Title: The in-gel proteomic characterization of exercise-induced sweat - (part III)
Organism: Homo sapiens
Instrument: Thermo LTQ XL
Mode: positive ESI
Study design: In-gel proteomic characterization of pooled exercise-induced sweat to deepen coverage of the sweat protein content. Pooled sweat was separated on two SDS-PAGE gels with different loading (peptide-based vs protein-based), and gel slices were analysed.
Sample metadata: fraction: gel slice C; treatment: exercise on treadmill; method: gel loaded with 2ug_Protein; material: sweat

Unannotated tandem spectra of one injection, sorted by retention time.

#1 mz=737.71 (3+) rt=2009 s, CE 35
1033.08 (100), 711.13 (88), 726.38 (78), 904.95 (70), 403.29 (67), 1024.67 (67), 896.71 (64), 663.46 (54), 791.47 (50), 561.02 (50), 962.22 (50), 766.28 (49), 1033.69 (43), 878.50 (41), 1120.69 (38), 516.39 (37), 997.46 (36), 1091.63 (35), 991.58 (35), 905.59 (33), 848.41 (33), 988.93 (32)

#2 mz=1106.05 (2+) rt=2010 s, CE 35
1333.68 (100), 1091.59 (97), 1547.76 (80), 1220.63 (62), 878.52 (61), 1548.77 (59), 1432.79 (58), 1088.88 (49), 956.62 (46), 779.48 (45), 991.64 (42), 1334.68 (41), 664.39 (38), 1092.72 (32), 1808.93 (31), 1433.84 (29), 1221.59 (23), 1660.91 (22), 1809.96 (21), 1775.00 (21), 1420.86 (20), 997.81 (18)

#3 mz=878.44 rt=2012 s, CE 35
861.48 (100), 860.52 (80), 850.46 (61), 765.53 (46), 833.47 (16), 843.50 (14), 779.42 (14), 761.51 (12), 664.29 (12), 551.26 (12), 650.42 (11), 764.81 (11), 859.59 (11), 749.53 (8), 692.41 (8), 747.43 (8), 763.49 (7), 651.37 (7), 579.34 (6), 832.67 (6), 666.41 (6), 842.42 (6)

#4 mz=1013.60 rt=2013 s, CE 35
825.38 (100), 882.40 (39), 807.51 (36), 995.53 (29), 712.35 (24), 864.51 (17), 736.28 (12), 754.52 (11), 726.53 (11), 610.37 (11), 694.42 (10), 641.39 (8), 697.36 (8), 780.39 (7), 665.32 (7), 623.25 (7), 808.55 (6), 613.35 (6), 977.52 (6), 790.55 (5), 667.41 (5), 801.35 (4)

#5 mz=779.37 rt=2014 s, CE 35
762.44 (100), 761.46 (70), 751.47 (37), 666.43 (34), 664.37 (30), 551.33 (27), 480.22 (19), 760.67 (18), 744.40 (16), 734.47 (12), 534.31 (9), 743.54 (9), 665.69 (9), 733.71 (9), 437.29 (8), 647.43 (8), 648.40 (7), 646.56 (7), 649.38 (7), 552.35 (6), 707.41 (5), 650.50 (5)

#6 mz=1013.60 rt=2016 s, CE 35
825.38 (100), 882.40 (41), 807.55 (36), 995.54 (32), 712.40 (25), 864.48 (16), 726.38 (13), 736.34 (13), 754.39 (12), 694.39 (12), 610.53 (9), 780.48 (8), 641.44 (7), 665.35 (7), 790.58 (7), 623.32 (7), 697.42 (6), 808.62 (6), 977.53 (6), 806.93 (6), 613.42 (5), 667.57 (4)

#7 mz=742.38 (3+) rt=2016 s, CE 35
710.87 (100), 731.11 (96), 677.45 (92), 805.55 (83), 417.28 (73), 530.35 (69), 905.20 (68), 766.33 (63), 1120.62 (61), 1033.66 (60), 878.42 (56), 840.09 (56), 1024.79 (52), 991.60 (48), 1032.92 (47), 997.80 (44), 560.87 (43), 848.44 (43), 896.34 (42), 711.53 (39), 1105.60 (37), 702.17 (34)

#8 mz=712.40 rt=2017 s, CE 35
694.45 (100), 695.43 (35), 497.27 (27), 693.50 (26), 702.67 (17), 384.32 (15), 608.53 (15), 677.36 (14), 425.24 (14), 667.47 (13), 552.31 (12), 641.38 (11), 566.14 (11), 584.28 (11), 681.45 (10), 623.38 (10), 676.36 (10), 426.34 (10), 312.22 (10), 607.63 (9), 494.78 (9), 664.32 (8)

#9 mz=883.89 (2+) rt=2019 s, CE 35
749.40 (100), 1000.43 (48), 866.24 (37), 662.39 (29), 862.51 (27), 1330.62 (22), 419.23 (22), 1018.41 (22), 1348.54 (19), 865.61 (13), 1087.44 (11), 975.68 (11), 731.36 (9), 1105.48 (8), 774.16 (8), 605.50 (8), 982.45 (6), 857.40 (6), 861.16 (6), 1539.73 (5), 810.70 (5), 905.37 (5)

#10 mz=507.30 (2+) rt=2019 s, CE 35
825.40 (100), 489.30 (76), 244.19 (57), 332.14 (57), 434.34 (57), 488.40 (43), 462.28 (40), 712.27 (34), 350.19 (34), 490.27 (29), 882.45 (28), 677.54 (26), 277.14 (25), 498.59 (25), 435.34 (24), 189.05 (20), 408.50 (19), 437.39 (19), 497.68 (19), 338.22 (19), 570.40 (19), 471.17 (17)

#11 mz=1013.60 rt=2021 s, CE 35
825.47 (100), 882.45 (43), 807.51 (41), 995.55 (31), 712.36 (24), 864.51 (17), 726.50 (14), 736.31 (13), 754.51 (12), 694.46 (11), 610.43 (11), 623.31 (7), 641.55 (7), 780.54 (7), 697.42 (7), 667.39 (7), 665.36 (6), 977.57 (6), 613.48 (6), 808.52 (6), 790.59 (6), 566.31 (5)

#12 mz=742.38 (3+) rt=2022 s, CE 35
711.06 (100), 677.49 (77), 731.18 (68), 766.68 (66), 1033.26 (61), 805.57 (58), 417.29 (50), 905.22 (45), 530.33 (45), 878.45 (44), 561.03 (36), 839.89 (35), 1120.66 (33), 997.79 (31), 1105.65 (29), 1024.47 (28), 774.94 (27), 896.34 (25), 991.60 (25), 666.07 (23), 848.40 (23), 674.61 (23)

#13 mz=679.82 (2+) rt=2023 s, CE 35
594.86 (100), 1041.52 (41), 522.31 (27), 1188.50 (24), 664.45 (23), 593.40 (23), 811.53 (21), 984.36 (20), 837.37 (18), 1083.53 (15), 375.35 (15), 766.39 (12), 926.53 (11), 548.23 (9), 1212.52 (8), 647.99 (7), 276.22 (5), 318.17 (5), 644.41 (5), 586.09 (5), 819.37 (5), 748.34 (4)

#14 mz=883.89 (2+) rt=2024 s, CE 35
749.43 (100), 1000.42 (47), 865.83 (44), 662.40 (29), 862.58 (25), 1330.56 (24), 866.53 (20), 1018.38 (20), 419.30 (20), 1348.57 (19), 975.52 (14), 864.95 (11), 605.37 (10), 1087.51 (10), 1105.43 (8), 792.25 (7), 774.43 (7), 860.56 (7), 731.46 (7), 905.38 (6), 982.41 (6), 861.77 (6)

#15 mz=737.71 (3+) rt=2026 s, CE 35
719.35 (100), 728.08 (95), 720.41 (76), 766.43 (63), 677.59 (60), 715.05 (32), 725.16 (31), 704.97 (29), 595.28 (27), 991.42 (25), 530.30 (24), 666.34 (21), 840.15 (20), 506.07 (19), 650.12 (18), 637.41 (16), 709.82 (16), 694.50 (15), 878.49 (14), 664.44 (14), 728.91 (14), 723.22 (14)

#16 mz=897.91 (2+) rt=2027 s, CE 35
777.45 (100), 1000.44 (42), 690.40 (37), 880.18 (27), 447.24 (20), 1330.55 (16), 1018.67 (15), 633.46 (13), 1003.55 (13), 1348.57 (10), 1087.49 (10), 1105.43 (8), 872.59 (8), 774.34 (7), 869.29 (7), 887.38 (5), 1144.46 (5), 982.46 (5), 1069.48 (5), 759.51 (4), 873.59 (4), 778.48 (4)

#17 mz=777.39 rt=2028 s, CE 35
759.43 (100), 760.45 (66), 633.42 (30), 447.35 (26), 741.52 (18), 742.48 (16), 715.42 (15), 586.30 (14), 733.46 (12), 716.46 (10), 276.16 (10), 585.30 (9), 747.40 (8), 390.39 (8), 724.51 (6), 698.39 (5), 630.36 (5), 568.31 (5), 603.36 (5), 690.59 (5), 642.38 (4), 558.23 (4)

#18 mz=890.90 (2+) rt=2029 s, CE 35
872.49 (100), 873.48 (81), 690.46 (43), 763.44 (30), 777.55 (28), 447.31 (22), 855.56 (20), 1000.41 (17), 874.53 (16), 633.52 (16), 876.39 (15), 778.54 (15), 854.56 (14), 691.46 (12), 676.35 (12), 828.51 (8), 699.37 (8), 433.29 (7), 846.52 (7), 1018.37 (7), 760.43 (7), 759.44 (7)

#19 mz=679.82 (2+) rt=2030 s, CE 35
594.93 (100), 1041.46 (26), 593.40 (25), 522.27 (21), 984.40 (20), 662.32 (20), 465.19 (18), 837.46 (15), 664.48 (14), 766.32 (13), 661.26 (12), 464.13 (11), 375.04 (11), 748.28 (11), 926.42 (11), 648.01 (11), 1084.16 (10), 1083.35 (9), 811.70 (9), 1188.59 (9), 649.75 (8), 1042.56 (8)

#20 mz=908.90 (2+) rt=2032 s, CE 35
886.96 (100), 891.67 (83), 895.26 (66), 878.33 (66), 891.00 (50), 894.27 (50), 890.36 (43), 887.60 (40), 899.93 (40), 900.71 (36), 886.07 (29), 877.57 (23), 864.86 (21), 873.45 (19), 835.69 (18), 1642.72 (17), 830.85 (17), 869.01 (17), 869.66 (17), 1614.78 (16), 1542.78 (16), 885.20 (15)

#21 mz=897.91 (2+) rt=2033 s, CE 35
777.54 (100), 1000.43 (46), 690.43 (39), 880.23 (29), 447.31 (22), 1018.37 (17), 1330.56 (16), 633.45 (13), 1348.55 (13), 1003.67 (13), 1087.54 (11), 872.45 (9), 869.44 (8), 776.93 (8), 1105.46 (7), 982.44 (6), 774.47 (6), 759.46 (5), 1144.51 (5), 887.43 (4), 871.10 (4), 1069.43 (4)

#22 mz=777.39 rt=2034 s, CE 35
759.41 (100), 760.40 (71), 633.39 (32), 447.31 (26), 742.51 (18), 741.51 (15), 715.47 (14), 586.28 (13), 733.56 (11), 276.16 (11), 716.50 (9), 585.28 (9), 747.49 (8), 390.37 (8), 690.58 (6), 724.41 (6), 603.27 (6), 568.25 (6), 698.46 (5), 642.28 (5), 630.54 (4), 388.18 (4)

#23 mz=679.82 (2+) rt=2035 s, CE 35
594.89 (100), 1041.55 (34), 522.40 (24), 1188.53 (23), 664.41 (22), 811.43 (20), 593.36 (19), 837.33 (19), 1083.42 (18), 984.36 (18), 375.25 (13), 766.25 (10), 926.48 (9), 276.23 (7), 548.40 (6), 1212.52 (6), 586.10 (5), 647.91 (5), 819.27 (5), 695.40 (4), 966.47 (4), 644.36 (4)

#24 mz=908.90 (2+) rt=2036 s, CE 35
891.30 (100), 887.22 (99), 900.16 (64), 895.23 (54), 809.54 (49), 877.90 (45), 878.67 (43), 894.23 (38), 886.38 (35), 890.31 (30), 869.04 (17), 799.45 (17), 865.20 (16), 892.14 (15), 831.21 (14), 1614.78 (14), 885.25 (13), 1542.64 (13), 1541.62 (13), 1660.75 (12), 873.86 (12), 1642.83 (11)

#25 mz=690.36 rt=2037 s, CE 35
672.46 (100), 655.56 (91), 673.44 (86), 447.34 (57), 658.78 (37), 654.60 (22), 276.23 (19), 628.45 (19), 629.48 (14), 390.33 (13), 633.51 (12), 671.78 (11), 646.40 (11), 637.40 (10), 499.18 (9), 611.33 (9), 498.16 (7), 645.72 (6), 412.26 (6), 516.37 (6), 373.20 (6), 471.39 (6)

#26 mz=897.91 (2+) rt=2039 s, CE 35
777.50 (100), 1000.44 (40), 690.41 (36), 880.23 (26), 447.29 (21), 1018.42 (17), 1330.54 (14), 1003.67 (14), 633.36 (13), 1348.62 (12), 1087.49 (11), 1105.40 (7), 774.38 (7), 872.55 (6), 869.44 (6), 982.44 (6), 887.33 (5), 759.45 (5), 1144.45 (5), 1069.45 (5), 1162.46 (4), 873.57 (4)

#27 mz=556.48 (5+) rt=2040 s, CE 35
624.57 (100), 642.75 (99), 695.87 (55), 580.86 (54), 667.53 (37), 870.75 (29), 657.99 (27), 455.03 (26), 696.58 (25), 790.74 (24), 625.25 (24), 809.58 (19), 657.37 (19), 468.76 (18), 595.47 (16), 704.68 (16), 618.68 (15), 936.28 (15), 575.07 (14), 638.25 (13), 581.52 (13), 694.50 (12)

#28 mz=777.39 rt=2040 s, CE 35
759.48 (100), 760.43 (80), 633.51 (37), 447.28 (30), 742.52 (19), 715.39 (18), 741.41 (18), 586.31 (15), 758.88 (15), 733.53 (12), 276.15 (10), 716.53 (9), 390.25 (9), 747.44 (9), 585.32 (8), 690.49 (8), 698.50 (7), 568.27 (6), 603.28 (6), 567.37 (5), 630.43 (5), 642.38 (5)

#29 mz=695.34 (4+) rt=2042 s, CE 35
871.18 (100), 870.46 (92), 790.68 (86), 936.78 (63), 908.62 (60), 595.46 (56), 936.02 (53), 624.63 (47), 809.52 (40), 596.44 (34), 861.76 (28), 740.18 (26), 454.79 (24), 909.72 (21), 520.54 (18), 862.70 (18), 580.64 (16), 668.42 (15), 808.16 (15), 856.58 (14), 927.39 (13), 666.47 (12)

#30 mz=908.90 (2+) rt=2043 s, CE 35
809.52 (100), 891.49 (22), 887.26 (15), 880.54 (11), 810.57 (10), 877.94 (10), 900.27 (9), 895.22 (9), 890.40 (7), 878.68 (6), 886.43 (6), 894.17 (5), 864.75 (4), 881.61 (3), 873.30 (3), 799.52 (3), 869.42 (3), 694.54 (2), 836.46 (2), 1614.75 (2), 885.37 (2), 863.67 (2)
